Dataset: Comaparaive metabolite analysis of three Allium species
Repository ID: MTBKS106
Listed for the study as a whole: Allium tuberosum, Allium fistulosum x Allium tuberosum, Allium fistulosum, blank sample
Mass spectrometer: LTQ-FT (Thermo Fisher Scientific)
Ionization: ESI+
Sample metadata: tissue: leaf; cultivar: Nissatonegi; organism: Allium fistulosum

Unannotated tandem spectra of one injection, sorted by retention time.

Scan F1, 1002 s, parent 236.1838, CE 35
221.2598, 3; 166.0974, 100; 151.1272, 7

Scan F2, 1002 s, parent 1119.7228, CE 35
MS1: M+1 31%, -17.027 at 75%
957.2125, 100; 909.3380, 44; 892.3792, 94

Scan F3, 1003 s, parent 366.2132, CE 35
351.8403, 22; 350.9150, 100; 349.9265, 29; 348.1660, 28; 338.0279, 8; 325.0034, 12; 322.8178, 14; 321.2097, 12; 320.0049, 18; 310.0589, 4; 292.0938, 4; 280.0570, 6; 275.8494, 4; 158.8473, 4

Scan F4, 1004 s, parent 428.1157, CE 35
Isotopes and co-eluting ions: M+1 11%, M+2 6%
396.0150, 4; 378.0299, 4; 353.1007, 6; 348.1589, 9; 339.1462, 7; 338.1056, 5; 299.0462, 100; 267.0737, 4; 249.0415, 11; 219.1304, 34; 209.0495, 2; 202.0066, 3; 196.0622, 2; 148.1245, 3

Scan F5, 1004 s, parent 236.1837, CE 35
221.1079, 4; 166.1736, 100; 151.1685, 7; 86.0766, 92

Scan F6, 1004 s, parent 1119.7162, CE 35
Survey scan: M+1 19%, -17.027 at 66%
1102.6096, 57; 908.4244, 100; 876.0199, 42; 733.8708, 47

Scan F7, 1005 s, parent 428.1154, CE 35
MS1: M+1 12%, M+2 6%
396.1315, 3; 378.0482, 2; 353.1547, 7; 348.1461, 9; 339.0987, 6; 338.0648, 3; 299.0026, 100; 267.0160, 2; 249.0752, 8; 219.1244, 34; 202.0892, 2; 148.1101, 2

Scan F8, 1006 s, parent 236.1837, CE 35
221.1601, 4; 218.1398, 2; 166.0973, 100; 151.1892, 8

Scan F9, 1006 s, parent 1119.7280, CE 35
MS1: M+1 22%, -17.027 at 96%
987.6372, 100

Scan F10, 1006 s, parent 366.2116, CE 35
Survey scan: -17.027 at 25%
351.9242, 9; 350.9047, 100; 350.2428, 14; 348.8510, 6; 347.9288, 14; 326.2593, 5; 325.0145, 5; 323.0985, 4; 320.9592, 12; 319.8993, 13; 312.9563, 4; 292.8816, 4; 277.1345, 9; 265.0566, 3

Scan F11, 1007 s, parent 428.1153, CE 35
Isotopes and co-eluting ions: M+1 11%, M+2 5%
396.0173, 3; 378.0591, 2; 353.0765, 7; 348.1076, 9; 339.1345, 8; 338.1034, 2; 299.0391, 100; 249.0810, 6; 219.1175, 40; 202.1551, 2

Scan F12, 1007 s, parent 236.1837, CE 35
221.1954, 4; 166.0986, 100; 151.1418, 8

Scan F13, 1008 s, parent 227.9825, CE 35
211.1063, 4; 210.2137, 16; 209.2487, 9; 204.7914, 7; 186.9944, 100; 184.0982, 4; 183.0397, 7; 181.9510, 13; 181.0498, 3; 179.9870, 5; 172.2198, 3; 165.8385, 8; 155.9126, 5; 150.0031, 3

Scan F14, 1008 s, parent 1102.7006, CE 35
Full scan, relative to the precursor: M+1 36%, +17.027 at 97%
1084.6608, 40; 1083.9659, 7; 1044.5913, 34; 971.4064, 7; 892.4647, 13; 666.2777, 100; 665.3245, 69; 648.3262, 27; 647.2241, 18; 608.1342, 7; 607.2226, 9; 536.1937, 8; 486.3111, 18; 485.3056, 12

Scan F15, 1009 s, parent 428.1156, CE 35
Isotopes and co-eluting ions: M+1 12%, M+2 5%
396.1775, 2; 353.0051, 7; 348.1492, 9; 339.1346, 8; 338.1277, 2; 299.0090, 100; 248.9911, 5; 219.0716, 36; 202.1300, 2

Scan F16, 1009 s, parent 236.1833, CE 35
221.1991, 3; 166.0829, 100; 151.1298, 9

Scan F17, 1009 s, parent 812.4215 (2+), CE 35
1223.6008, 6; 1166.5836, 14; 1165.6042, 11; 1066.5212, 5; 802.7390, 7; 794.2195, 9; 789.0147, 25; 738.5817, 6; 737.5584, 100; 736.6813, 28; 723.5700, 12; 681.0314, 45; 680.2412, 21; 666.7459, 11

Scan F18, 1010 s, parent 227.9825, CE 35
212.0623, 8; 211.0761, 6; 210.1218, 24; 209.1929, 16; 204.8642, 6; 200.2442, 11; 191.2310, 11; 186.8920, 100; 183.9455, 8; 182.0483, 11; 180.1088, 13; 166.0108, 9; 147.0370, 4; 102.0472, 5

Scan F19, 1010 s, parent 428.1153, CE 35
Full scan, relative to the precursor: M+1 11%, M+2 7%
396.1320, 2; 353.1022, 6; 348.1097, 8; 339.0737, 6; 299.0301, 100; 249.1349, 5; 219.1967, 38; 202.1376, 2

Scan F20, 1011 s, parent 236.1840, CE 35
221.1649, 3; 166.1333, 100; 151.1345, 8

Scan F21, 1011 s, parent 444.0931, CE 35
401.7158, 2; 380.1011, 100; 348.2132, 71; 314.9847, 19; 251.0615, 7; 219.1716, 18; 217.1852, 2

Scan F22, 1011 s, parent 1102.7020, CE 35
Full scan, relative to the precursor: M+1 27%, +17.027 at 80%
1084.6382, 63; 1044.3932, 21; 989.3925, 9; 971.5092, 9; 893.4861, 12; 666.3464, 93; 665.3412, 100; 648.4100, 31; 647.3374, 29; 608.4039, 12; 607.4075, 11; 504.3413, 11; 486.2731, 20; 485.2688, 18

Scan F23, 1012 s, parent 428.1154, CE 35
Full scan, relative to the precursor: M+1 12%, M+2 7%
396.1657, 2; 353.0583, 7; 348.0999, 7; 339.1444, 6; 299.0246, 100; 249.0582, 5; 219.1125, 38; 201.9950, 2; 196.0039, 2

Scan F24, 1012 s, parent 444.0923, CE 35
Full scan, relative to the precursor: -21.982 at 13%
380.0705, 100; 369.0091, 2; 348.1944, 71; 314.9191, 17; 251.1227, 7; 219.1469, 17

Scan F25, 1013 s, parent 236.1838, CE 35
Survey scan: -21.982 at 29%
221.2592, 3; 166.0936, 100; 151.1622, 8

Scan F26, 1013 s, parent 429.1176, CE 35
411.0521, 4; 397.2170, 3; 354.0855, 9; 352.9986, 3; 349.0781, 10; 341.0973, 3; 340.0031, 4; 338.9711, 5; 300.0839, 100; 299.0150, 75; 250.0851, 5; 249.0501, 4; 220.0786, 32; 219.0888, 29

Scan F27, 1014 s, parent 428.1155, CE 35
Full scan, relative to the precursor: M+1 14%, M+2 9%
353.0982, 6; 348.0698, 9; 339.0902, 6; 338.0180, 2; 298.9606, 100; 248.9786, 5; 219.1370, 36; 202.1494, 2

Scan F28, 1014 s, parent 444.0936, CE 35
380.0905, 100; 348.0927, 78; 315.0270, 21; 251.1093, 10; 219.1757, 19; 217.0733, 2

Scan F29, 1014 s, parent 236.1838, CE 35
221.0019, 3; 166.1895, 100; 151.1107, 12; 86.1172, 97

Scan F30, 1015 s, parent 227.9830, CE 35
212.0397, 4; 211.0436, 5; 210.1505, 15; 209.0666, 9; 207.0779, 7; 205.1197, 3; 200.0680, 6; 191.1888, 4; 186.9585, 100; 182.0350, 12; 180.0634, 3; 165.9299, 4; 165.0843, 5; 116.0924, 3

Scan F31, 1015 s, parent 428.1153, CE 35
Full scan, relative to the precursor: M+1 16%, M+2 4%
396.0913, 2; 353.0280, 5; 348.2162, 9; 339.0616, 4; 299.0158, 100; 249.1061, 4; 219.0743, 37; 202.0627, 2; 196.0503, 2

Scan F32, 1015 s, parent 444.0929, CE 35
380.0449, 100; 369.1949, 2; 348.1425, 79; 315.0258, 19; 251.1284, 7; 219.1102, 22; 217.1195, 2

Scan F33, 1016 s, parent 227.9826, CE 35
211.0706, 6; 210.1217, 25; 209.1515, 10; 205.0600, 5; 200.0284, 8; 187.0395, 100; 182.0246, 15; 180.0973, 11; 172.1210, 4; 166.0364, 8; 165.1168, 5; 156.0560, 4; 135.1264, 5; 102.1105, 11

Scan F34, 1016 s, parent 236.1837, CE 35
221.2445, 3; 166.1283, 100; 151.0632, 9

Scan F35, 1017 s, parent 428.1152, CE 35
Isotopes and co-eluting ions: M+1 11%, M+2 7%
410.0583, 3; 353.1465, 6; 348.0390, 8; 339.1282, 6; 298.9755, 100; 249.0579, 5; 219.1125, 37

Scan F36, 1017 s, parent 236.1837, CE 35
221.1690, 3; 218.2534, 2; 166.0713, 97; 151.0875, 8; 86.1173, 100

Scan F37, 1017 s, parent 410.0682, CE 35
392.1225, 17; 374.0906, 4; 341.9665, 4; 290.0665, 5; 248.0125, 100; 230.9894, 14; 158.9716, 3

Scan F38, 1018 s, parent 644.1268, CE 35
626.3083, 9; 625.2709, 12; 579.0467, 2; 515.0704, 3; 348.1558, 100; 273.1475, 4; 219.0553, 8

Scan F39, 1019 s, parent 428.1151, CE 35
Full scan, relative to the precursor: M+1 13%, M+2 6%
396.1698, 2; 353.1820, 7; 348.1040, 9; 339.1211, 6; 338.1525, 2; 299.0843, 100; 249.1601, 4; 219.1072, 40; 202.0585, 2; 148.1033, 2

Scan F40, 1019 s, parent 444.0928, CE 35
380.0397, 100; 348.0764, 68; 314.9973, 18; 251.1225, 5; 219.0981, 19; 217.1807, 2

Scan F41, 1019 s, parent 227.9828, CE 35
210.1260, 14; 208.9100, 9; 207.1842, 5; 204.8269, 4; 200.1688, 9; 199.2432, 4; 186.8827, 100; 184.0488, 9; 182.0845, 10; 180.0699, 6; 166.0313, 7; 165.0183, 6; 102.0894, 5; 88.0907, 5

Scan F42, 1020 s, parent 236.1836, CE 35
221.0697, 4; 218.1819, 3; 166.0868, 100; 152.1736, 3; 151.1821, 9; 86.0906, 88

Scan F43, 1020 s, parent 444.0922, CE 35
380.0852, 100; 348.1650, 71; 315.0005, 19; 251.0190, 7; 219.1422, 18; 217.1297, 3

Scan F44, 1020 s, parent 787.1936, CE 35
769.2221, 2; 751.3054, 2; 625.0980, 23; 624.4883, 6; 463.1406, 100; 287.2266, 28

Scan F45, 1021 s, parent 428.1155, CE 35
396.0552, 2; 353.0275, 7; 348.1060, 9; 339.0696, 7; 337.9587, 2; 299.0148, 100; 249.1257, 5; 219.1767, 36; 202.0030, 2; 196.0605, 2

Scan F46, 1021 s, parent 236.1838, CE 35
221.1713, 3; 218.1964, 4; 166.1218, 100; 151.0779, 10; 87.1089, 50; 86.1113, 89

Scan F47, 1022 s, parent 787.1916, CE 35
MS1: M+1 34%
624.9428, 27; 463.0457, 100; 287.1844, 33

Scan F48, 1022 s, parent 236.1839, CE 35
221.1237, 3; 218.2058, 4; 166.0701, 100; 152.1828, 3; 151.1493, 9; 86.1088, 91

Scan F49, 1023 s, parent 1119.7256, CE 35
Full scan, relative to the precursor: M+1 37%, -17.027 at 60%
1102.3911, 90; 1015.2192, 100; 637.3273, 68

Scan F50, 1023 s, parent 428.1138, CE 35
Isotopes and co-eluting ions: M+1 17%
413.1224, 3; 412.0268, 2; 409.9159, 3; 396.0573, 3; 353.1428, 7; 348.1849, 8; 339.1634, 8; 299.0034, 100; 249.0265, 4; 219.0957, 35; 201.9229, 2

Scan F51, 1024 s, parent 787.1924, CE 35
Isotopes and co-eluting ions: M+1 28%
624.8673, 26; 463.0049, 100; 287.1419, 27

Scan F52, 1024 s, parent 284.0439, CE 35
265.3062, 2; 194.0585, 100

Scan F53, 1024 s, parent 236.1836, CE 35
221.1589, 3; 218.2411, 3; 166.0671, 100; 152.0078, 3; 151.0658, 8

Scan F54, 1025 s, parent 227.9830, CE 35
211.0841, 13; 210.1171, 24; 209.1859, 13; 200.0768, 8; 186.9157, 100; 186.0321, 7; 184.0159, 6; 182.9248, 25; 181.9354, 16; 180.2091, 5; 166.0916, 8; 165.1303, 5; 133.0628, 6; 88.0919, 9

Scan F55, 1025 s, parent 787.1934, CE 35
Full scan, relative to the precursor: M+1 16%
624.9565, 21; 463.1422, 100; 287.0549, 29

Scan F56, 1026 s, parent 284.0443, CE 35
194.0661, 100; 177.0752, 2; 133.1785, 2

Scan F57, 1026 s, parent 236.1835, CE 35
221.1459, 4; 218.1767, 3; 166.1073, 100; 151.1444, 8; 86.1125, 98

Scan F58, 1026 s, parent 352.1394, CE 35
342.9338, 9; 336.9814, 100; 336.0844, 20; 334.8851, 4; 333.9691, 8; 325.8740, 4; 324.0085, 4; 308.9843, 6; 307.9212, 11; 307.1161, 5; 305.9254, 4; 293.8605, 6; 291.9950, 3; 263.1035, 7

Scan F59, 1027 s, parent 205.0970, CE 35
188.0456, 100

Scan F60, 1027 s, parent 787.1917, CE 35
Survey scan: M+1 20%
742.4725, 4; 732.7712, 4; 722.5290, 3; 653.0966, 2; 625.0195, 25; 624.3854, 3; 609.5710, 3; 463.1150, 100; 346.9913, 2; 287.1147, 38
